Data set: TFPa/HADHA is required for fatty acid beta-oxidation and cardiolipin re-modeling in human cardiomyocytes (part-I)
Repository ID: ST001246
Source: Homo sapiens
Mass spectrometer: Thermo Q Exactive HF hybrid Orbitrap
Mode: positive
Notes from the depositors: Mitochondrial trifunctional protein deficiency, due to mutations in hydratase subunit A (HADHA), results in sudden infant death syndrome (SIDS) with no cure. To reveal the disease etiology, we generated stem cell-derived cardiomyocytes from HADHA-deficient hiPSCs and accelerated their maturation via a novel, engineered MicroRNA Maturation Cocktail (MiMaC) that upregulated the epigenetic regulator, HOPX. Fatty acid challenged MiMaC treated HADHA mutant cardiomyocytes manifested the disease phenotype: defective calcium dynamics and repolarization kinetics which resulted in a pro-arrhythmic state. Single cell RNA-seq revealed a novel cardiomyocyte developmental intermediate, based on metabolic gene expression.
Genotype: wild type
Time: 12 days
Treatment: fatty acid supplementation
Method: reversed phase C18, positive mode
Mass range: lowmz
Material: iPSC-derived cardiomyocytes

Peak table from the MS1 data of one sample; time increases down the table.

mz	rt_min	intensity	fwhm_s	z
135.084	2.87	2.6e5	2	-
387.279	2.87	2.9e5	3	1
211.193	2.87	2.4e5	14	-
130.161	2.88	1.9e5	7	-
124.087	2.89	3.7e5	21	-
296.295	2.90	2.3e5	3	-
131.162	2.90	1.1e6	2	-
430.389	2.90	1.7e5	3	-
135.084	2.91	2.6e5	3	-
518.368	2.92	1.1e6	3	1
523.324	2.92	4.8e5	3	1
546.400	2.92	3.5e5	3	-
130.162	2.93	1.9e5	8	-
473.431	2.94	9.4e5	2	1
250.178	2.94	9.2e5	2	1
430.364	2.94	8.7e5	2	1
328.321	2.94	6.3e5	2	1
487.447	2.94	5.5e5	2	1
227.212	2.94	3.3e5	2	-
193.159	2.94	2.9e5	2	1
459.416	2.94	2.1e5	2	-
445.374	2.94	2.0e5	2	-
266.173	2.94	2.0e5	2	-
424.282	2.94	1.9e5	2	-
209.154	2.94	1.8e5	2	-
244.191	2.94	2.1e6	2	1
226.180	2.94	1.1e6	3	1
270.243	2.94	8.7e5	2	1
156.113	2.94	8.6e5	6	-
310.310	2.94	3.4e5	3	1
211.169	2.94	2.1e5	3	-
208.170	2.94	1.8e5	2	-
444.379	2.94	1.7e5	2	-
711.574	2.96	1.2e6	3	1
327.289	2.96	8.4e5	2	1
435.269	2.96	4.4e5	3	1
429.252	2.96	2.7e5	3	1
552.402	2.96	2.4e5	3	-
497.240	2.96	2.2e5	3	-
280.263	2.96	2.0e5	9	-
